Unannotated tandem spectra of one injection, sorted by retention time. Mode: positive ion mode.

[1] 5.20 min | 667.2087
337.101:516
338.103:113
353.096:999
353.225:20
354.100:220
355.104:34
622.023:30

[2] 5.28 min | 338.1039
105.034:370
197.011:185
336.219:514
338.103:999

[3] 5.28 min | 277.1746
274.269:106
275.273:388
277.174:999

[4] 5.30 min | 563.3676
125.094:11
227.119:14
233.079:16
250.066:11
323.178:11
337.100:14
351.182:16
353.099:47
355.162:12
371.200:13
421.253:13
447.265:15
561.335:61
563.368:999

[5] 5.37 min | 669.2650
169.100:89
227.140:163
287.160:56
337.102:158
353.098:118
369.159:65
371.208:58
429.181:83
489.208:167
549.223:256
550.230:85
609.247:541
610.254:194
669.264:999

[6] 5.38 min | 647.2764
149.059:47
169.100:27
227.139:73
245.148:23
261.108:43
287.163:24
335.179:25
335.221:34
337.043:30
337.100:999
338.103:129
409.157:753
410.161:168
411.164:40

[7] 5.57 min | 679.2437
335.216:34
337.100:559
338.103:129
351.210:25
365.132:999
366.134:194
367.141:32
369.175:20
391.084:25
676.393:32
677.380:24
677.429:44

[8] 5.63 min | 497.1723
135.116:13
149.057:15
157.081:21
233.077:86
234.080:17
261.105:105
262.112:16
267.042:15
285.059:17
305.105:23
381.091:87
382.095:24
495.258:17
497.173:999

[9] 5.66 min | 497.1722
105.032:8
149.059:14
157.082:9
215.018:12
233.076:258
234.080:34
261.107:66
285.060:8
305.097:15
375.126:8
381.090:278
382.092:61
383.096:6
497.173:999

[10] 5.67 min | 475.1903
105.033:137
119.084:34
149.026:88
149.058:999
150.064:169
163.074:37
193.092:43
233.083:39
261.108:81
361.119:42
373.218:35
473.212:41
473.255:63
473.293:92

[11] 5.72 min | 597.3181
183.097:24
189.109:29
211.094:69
227.125:81
245.129:24
387.239:24
407.054:52
409.215:243
410.219:68
437.211:103
438.208:21
595.305:73
595.340:122
597.317:999

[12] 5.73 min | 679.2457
337.101:537
338.102:134
365.132:999
365.220:22
366.089:22
366.135:171
367.148:31
677.401:37
677.434:36

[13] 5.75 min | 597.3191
183.098:35
189.108:35
211.090:47
227.124:120
337.100:47
387.231:49
389.043:38
407.048:83
409.213:194
410.219:55
437.207:83
594.323:41
595.339:307
597.317:999

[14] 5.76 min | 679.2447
184.069:25
335.211:28
337.099:483
338.103:84
365.132:999
366.134:191
367.129:26
371.208:22
383.177:27
438.188:30
677.384:28
677.430:32

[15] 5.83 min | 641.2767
189.108:69
227.127:545
228.126:99
245.064:71
263.076:120
301.092:93
397.153:58
415.157:69
453.174:706
454.175:198
471.184:368
472.198:79
639.334:150
641.276:999

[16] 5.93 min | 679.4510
245.043:14
337.101:254
338.101:32
341.193:18
363.117:39
364.108:16
365.131:520
366.135:124
367.144:20
367.200:20
369.191:16
381.130:16
677.435:31
679.452:999

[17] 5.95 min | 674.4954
117.090:100
125.097:51
149.058:60
175.129:98
337.101:618
359.199:52
363.116:197
365.069:62
365.131:999
671.358:85

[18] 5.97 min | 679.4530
149.058:27
334.091:26
337.100:493
338.102:105
349.142:43
363.117:54
365.131:999
365.224:34
366.133:223
367.149:101
369.165:31
383.166:25
385.175:28
679.453:711

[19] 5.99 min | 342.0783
105.033:999
106.037:98
149.058:773
150.062:72
150.982:202
163.074:65
168.993:85
194.972:70
195.007:115
212.981:189
220.986:67
238.997:209
265.007:73
283.023:240

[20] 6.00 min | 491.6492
105.033:295
149.058:527
150.061:57
178.999:35
197.010:59
215.020:90
267.051:59
285.061:80
334.092:999
335.095:126
371.076:123
389.086:87
475.101:289
476.104:83

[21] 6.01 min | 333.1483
105.033:289
106.036:26
149.058:999
150.061:113
179.000:29
197.010:46
215.020:75

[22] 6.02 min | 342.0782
95.049:63
105.033:999
106.036:84
149.058:777
150.061:77
150.982:208
163.074:67
168.992:97
195.007:157
212.981:200
230.993:73
238.996:253
265.010:73
283.023:262

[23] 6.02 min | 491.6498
105.033:305
149.058:536
150.061:57
179.000:36
197.010:62
215.020:101
267.051:55
285.060:83
334.092:999
335.094:127
371.076:127
389.086:85
475.101:289
476.104:79

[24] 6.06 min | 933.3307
469.041:84
619.218:999
620.221:342
621.219:111
622.221:21
637.227:108
638.230:36
669.322:33

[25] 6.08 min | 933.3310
373.222:54
469.042:82
619.217:999
620.220:337
621.219:106
621.364:24
622.222:23
637.226:117
638.232:39
669.323:81
670.327:24
671.468:20

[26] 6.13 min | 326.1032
77.039:53
105.033:741
106.035:55
149.058:999
150.063:68
181.031:102
199.043:220
207.049:42
225.059:71
303.067:68

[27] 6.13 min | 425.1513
105.034:36
133.099:40
149.058:123
152.995:53
180.989:55
190.952:40
303.116:46
425.150:999

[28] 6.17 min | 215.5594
77.040:113
95.048:104
105.034:999
106.038:91
117.001:116
160.989:257
178.998:587
197.009:993
198.012:87

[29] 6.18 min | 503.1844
99.043:21
105.033:164
149.057:999
150.062:114
193.084:40
282.080:77
337.122:26
475.104:23
501.327:22

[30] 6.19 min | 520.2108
105.033:87
149.058:999
150.061:122
163.073:21
184.071:276
193.082:101
194.087:20
334.091:34
337.121:41
373.221:20
517.296:35
517.374:52
518.318:21

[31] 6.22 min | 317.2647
105.033:337
106.037:31
149.058:999
150.061:107

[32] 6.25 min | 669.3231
233.072:53
337.100:999
338.104:230
353.070:63
353.095:68
353.195:30
355.214:160
369.187:29
371.199:73
373.222:627
374.223:120
391.232:214
392.234:53
669.322:187

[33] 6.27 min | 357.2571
105.033:72
142.158:54
149.053:47
163.072:116
174.987:26
231.051:44
249.065:71
267.073:40
296.252:38
333.128:27
355.220:34
355.282:38
357.256:999

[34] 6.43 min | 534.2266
105.033:51
113.058:28
149.058:999
150.061:80
193.084:83
347.105:29
531.354:45
532.367:21

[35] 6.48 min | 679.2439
149.062:24
337.101:472
338.103:102
351.120:34
365.131:999
366.133:225
367.140:40
677.375:30

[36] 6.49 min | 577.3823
133.087:26
149.057:31
233.075:24
261.106:557
262.110:120
265.135:25
275.117:24
337.100:980
338.104:197
365.131:93
574.389:23
575.287:23
575.351:44
577.384:999

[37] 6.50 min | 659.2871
133.083:35
149.057:47
289.111:33
291.097:43
337.101:805
338.105:96
345.176:999
346.177:170
347.156:538
348.161:69
365.122:36
385.186:42
619.209:42
620.215:28

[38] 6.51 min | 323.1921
98.985:204
105.030:61
109.006:106
110.983:86
136.999:999
138.979:273
155.009:111
156.987:429
167.086:111
197.011:49
213.048:73
215.021:95
251.065:46
285.063:46

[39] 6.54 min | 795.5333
337.100:18
365.131:13
792.962:14
793.442:35
795.534:999

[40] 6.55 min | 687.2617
163.075:39
235.031:22
289.115:44
291.090:65
345.176:999
346.178:173
347.153:369
348.159:54
349.162:30
365.132:361
366.133:71
447.180:22
477.184:21
685.398:27

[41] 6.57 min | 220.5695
77.040:105
95.050:104
105.033:602
106.036:70
148.989:47
150.982:371
160.989:120
168.992:82
179.000:444
197.009:777
198.009:75
215.020:999
216.031:77

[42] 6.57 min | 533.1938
105.032:621
106.035:66
163.073:587
164.076:89
197.011:71
215.020:122
362.122:917
363.124:139
399.105:105
503.131:999
504.134:322
505.137:68
521.140:128
531.357:56

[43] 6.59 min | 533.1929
105.033:794
163.073:689
164.077:83
197.011:75
215.020:152
359.074:62
362.123:952
363.125:92
399.107:145
503.130:999
504.134:348
505.135:75
521.138:156
531.357:144

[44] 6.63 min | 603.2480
163.075:41
261.106:999
262.109:119
337.102:28
365.068:22
365.131:975
366.134:260
601.365:22

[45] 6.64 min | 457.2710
149.059:8
163.074:10
291.160:6
313.157:9
454.184:23
457.271:999

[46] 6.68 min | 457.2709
105.033:13
149.057:14
163.073:8
197.008:6
215.022:15
285.078:7
313.156:15
435.095:10
454.184:49
455.188:14
457.271:999

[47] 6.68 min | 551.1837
105.033:89
149.058:999
150.061:107
193.083:69
548.372:33

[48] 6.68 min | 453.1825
89.060:33
105.032:91
107.071:29
145.120:45
149.058:37
155.070:217
163.071:45
163.131:42
215.019:61
217.106:30
295.069:105
296.076:36
331.151:34
453.182:999

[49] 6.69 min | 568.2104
105.033:88
149.058:999
150.061:95
193.086:85
199.176:84
227.172:238
228.174:33
233.075:72
295.069:65
340.255:133
381.090:72
451.134:44
453.334:37
566.327:53

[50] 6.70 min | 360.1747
105.033:995
106.036:75
163.073:999
164.076:90
178.999:44
197.010:95
215.020:126

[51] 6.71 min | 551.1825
105.033:124
149.058:999
150.061:108
163.073:54
193.082:69
333.089:38
548.377:64
549.379:22

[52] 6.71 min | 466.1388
105.032:599
145.014:95
149.058:253
163.025:235
163.075:159
179.000:107
181.036:135
197.010:116
215.021:180
243.055:85
267.048:144
285.061:154
295.067:999
311.037:263

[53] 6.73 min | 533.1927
105.033:856
163.073:999
164.076:111
215.019:140
301.105:383
362.122:999
363.125:135
381.096:181
399.105:555
400.110:123
503.131:964
504.134:311
521.141:349
522.145:121

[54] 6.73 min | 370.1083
95.048:34
105.033:999
106.036:75
163.073:445
164.078:44
191.010:25
209.021:31
212.981:30
253.011:65
293.032:21
311.054:25
317.006:22
357.036:26

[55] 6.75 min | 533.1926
105.033:859
163.073:999
164.076:120
215.019:153
301.105:344
362.122:879
363.125:107
381.096:165
399.105:602
400.109:130
503.131:913
504.134:288
521.140:314
522.144:100

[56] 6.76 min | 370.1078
95.049:40
105.033:999
106.036:88
150.983:31
163.073:455
164.076:38
191.002:20
209.020:34
212.982:34
237.002:20
253.011:92
293.032:21
311.049:24
357.041:22

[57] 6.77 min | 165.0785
77.039:170
95.049:275
96.052:22
105.034:999
106.037:130

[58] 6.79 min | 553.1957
105.032:82
106.045:15
149.058:617
150.060:35
163.072:90
193.082:52
333.035:16
333.090:194
334.096:26
431.160:114
432.162:29
503.125:14
553.197:999

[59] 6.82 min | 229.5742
56.967:24
77.039:23
95.049:118
105.033:798
106.040:34
149.014:25
160.989:190
163.072:22
178.999:331
197.009:645
198.013:76
214.985:40
215.020:999
216.022:81

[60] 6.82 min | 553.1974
105.033:68
133.085:35
149.059:204
150.062:35
163.070:71
227.123:29
247.202:39
333.090:187
431.163:87
432.169:26
550.321:29
551.307:54
551.651:29
553.196:999

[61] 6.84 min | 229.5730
56.970:29
77.038:39
95.051:46
105.034:516
106.034:33
117.001:21
160.989:110
178.999:227
197.009:574
198.010:22
211.019:25
214.974:21
215.019:999
216.022:67

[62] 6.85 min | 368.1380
95.049:31
105.033:587
106.035:33
150.984:25
163.073:230
164.075:33
209.023:30
243.094:57
244.099:61
311.054:21
365.129:465
366.132:999
368.141:26

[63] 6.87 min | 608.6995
89.059:514
121.063:409
133.084:999
144.074:490
166.088:274
177.108:525
210.113:210
247.203:483
291.224:270
365.129:210
407.198:380
451.219:438
495.250:222
605.409:342

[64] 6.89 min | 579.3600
89.061:501
102.068:256
121.065:464
124.080:278
133.086:999
144.077:383
165.092:288
166.088:277
177.112:368
247.206:555
291.230:283
407.203:504
451.230:505
495.255:341

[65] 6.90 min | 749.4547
89.061:42
121.065:32
124.081:29
133.086:131
144.076:40
166.091:30
177.112:67
247.204:78
291.231:67
451.232:28
746.439:73
746.944:78
747.444:44
749.448:999

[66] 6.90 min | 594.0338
89.061:496
102.068:235
121.065:431
124.082:256
133.086:999
144.077:353
166.090:292
177.112:732
247.206:549
291.232:382
407.202:406
451.229:391
495.260:289
592.348:324

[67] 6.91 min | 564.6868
89.060:505
121.064:490
133.086:999
144.077:325
147.081:319
177.112:473
247.205:561
407.202:419
451.230:601
495.257:341
561.398:773
561.488:792
562.398:377
562.489:549

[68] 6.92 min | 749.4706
89.063:51
121.067:23
133.089:102
144.081:38
166.092:27
177.117:60
247.211:71
291.237:59
407.211:24
451.238:24
746.453:96
746.961:70
747.459:40
749.463:999

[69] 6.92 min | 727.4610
89.063:423
124.084:265
133.089:999
144.081:279
166.093:272
177.116:565
247.210:614
291.238:614
407.212:233
451.241:316
495.266:193
724.440:822
724.945:724
725.447:383

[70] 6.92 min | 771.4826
89.062:37
133.089:94
144.080:39
166.094:38
177.116:49
247.211:64
291.238:65
407.211:22
451.239:24
495.266:18
768.468:62
768.976:73
769.482:44
771.477:999

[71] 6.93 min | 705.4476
133.089:38
163.079:24
177.116:22
247.210:25
291.238:20
365.143:999
366.147:201
702.428:41
702.929:31

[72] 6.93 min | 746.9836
89.063:507
121.068:195
124.083:209
133.089:999
144.080:280
147.084:188
166.093:300
177.116:527
188.105:201
221.141:196
247.211:632
291.237:607
407.212:192
451.239:262

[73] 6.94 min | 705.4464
89.063:37
121.068:24
133.090:78
144.081:24
177.116:41
247.212:51
291.239:35
365.145:781
366.149:146
407.214:24
702.430:73
702.932:63
703.438:33
705.440:999

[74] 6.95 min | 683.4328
89.063:29
121.069:21
133.089:68
144.081:19
177.116:39
247.212:50
291.240:35
365.144:31
366.150:27
451.243:19
680.417:78
680.919:69
681.422:36
683.426:999

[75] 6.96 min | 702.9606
89.063:143
121.068:81
133.090:319
144.081:111
165.096:69
166.095:85
177.117:164
247.212:227
291.240:192
365.145:999
366.150:96
407.216:72
451.243:65
495.269:62

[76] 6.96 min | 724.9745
89.063:345
121.068:289
133.090:999
144.081:260
147.085:175
165.095:183
166.095:225
177.117:536
188.108:173
247.212:730
291.239:458
365.147:325
407.217:232
451.243:239

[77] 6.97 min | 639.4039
89.063:27
121.068:25
124.085:16
133.090:65
144.081:21
166.096:17
177.117:35
247.212:48
291.240:26
451.242:19
636.390:103
636.892:65
637.394:37
639.399:999

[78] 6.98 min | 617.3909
89.063:24
121.068:27
133.090:65
144.080:18
177.116:29
247.212:40
291.239:22
407.215:15
451.241:16
540.019:40
614.376:114
614.878:71
615.379:35
617.385:999

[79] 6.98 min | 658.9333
89.063:505
102.071:184
121.068:329
133.090:999
144.081:394
166.096:285
177.117:525
188.108:192
247.212:724
291.239:488
365.147:181
407.213:269
451.243:318
495.266:200

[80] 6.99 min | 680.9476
89.063:162
121.068:110
133.090:370
144.081:123
147.085:75
166.095:99
177.117:180
247.210:238
291.240:165
337.112:385
365.146:999
366.148:220
407.213:77
451.241:89

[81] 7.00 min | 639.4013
89.063:37
121.068:25
133.089:57
144.081:18
166.094:18
177.116:33
247.211:41
291.239:25
407.211:17
451.240:17
636.388:103
636.890:63
637.391:33
639.397:999

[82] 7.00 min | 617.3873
89.063:28
121.069:25
133.090:58
144.080:19
177.117:25
247.211:38
291.239:20
407.214:18
540.019:52
558.031:20
614.376:100
614.876:62
615.378:36
617.384:999

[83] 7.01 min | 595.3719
89.063:30
121.067:33
133.089:56
144.081:14
147.084:18
177.116:25
247.211:43
291.238:23
407.214:14
451.240:20
592.361:115
592.863:61
593.362:43
595.370:999

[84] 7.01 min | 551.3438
89.063:33
121.068:51
133.090:62
166.094:18
177.116:23
247.211:44
291.238:21
407.213:24
495.268:18
548.334:103
548.834:83
549.334:85
549.662:40
551.342:999

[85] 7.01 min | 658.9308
89.063:434
121.068:333
124.085:212
133.090:999
144.081:271
147.084:188
165.097:193
166.094:212
177.116:451
247.211:734
291.239:403
365.145:684
407.214:292
451.241:302

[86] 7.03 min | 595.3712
89.063:22
121.068:25
133.089:53
144.080:18
165.095:16
166.095:22
177.116:26
247.211:31
291.237:21
407.212:22
592.360:101
592.863:72
593.364:40
595.369:999

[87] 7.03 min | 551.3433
89.063:32
121.068:45
133.088:49
144.081:18
177.116:26
247.211:42
291.241:16
407.213:22
451.241:20
548.333:115
548.836:79
549.331:68
549.663:30
551.342:999

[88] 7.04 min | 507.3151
89.063:50
121.068:56
133.089:63
147.083:27
177.116:29
247.210:52
277.102:24
407.213:32
451.241:30
495.263:30
504.306:156
504.805:148
505.304:179
507.314:999

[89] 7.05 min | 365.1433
105.036:102
163.079:36
275.161:33
365.143:999

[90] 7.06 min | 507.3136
89.062:45
121.068:78
133.088:63
149.063:64
149.099:29
177.117:28
207.058:25
247.209:65
407.214:36
451.237:31
504.307:178
504.804:138
505.305:169
507.314:999

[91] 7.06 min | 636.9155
89.063:439
121.068:404
133.089:999
144.080:424
166.094:397
177.114:499
184.079:242
247.211:558
291.237:488
337.111:986
338.112:377
407.212:266
451.239:362
633.433:345

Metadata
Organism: Homo sapiens
Acquired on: maXis
Study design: Untargeted metabolomics of late preterm infants sampled at three body sites: skin, oral cavity and stool. The design compares the metabolite profiles of the body sites, with solvent and swab blanks and standard mixes as controls.
Preparation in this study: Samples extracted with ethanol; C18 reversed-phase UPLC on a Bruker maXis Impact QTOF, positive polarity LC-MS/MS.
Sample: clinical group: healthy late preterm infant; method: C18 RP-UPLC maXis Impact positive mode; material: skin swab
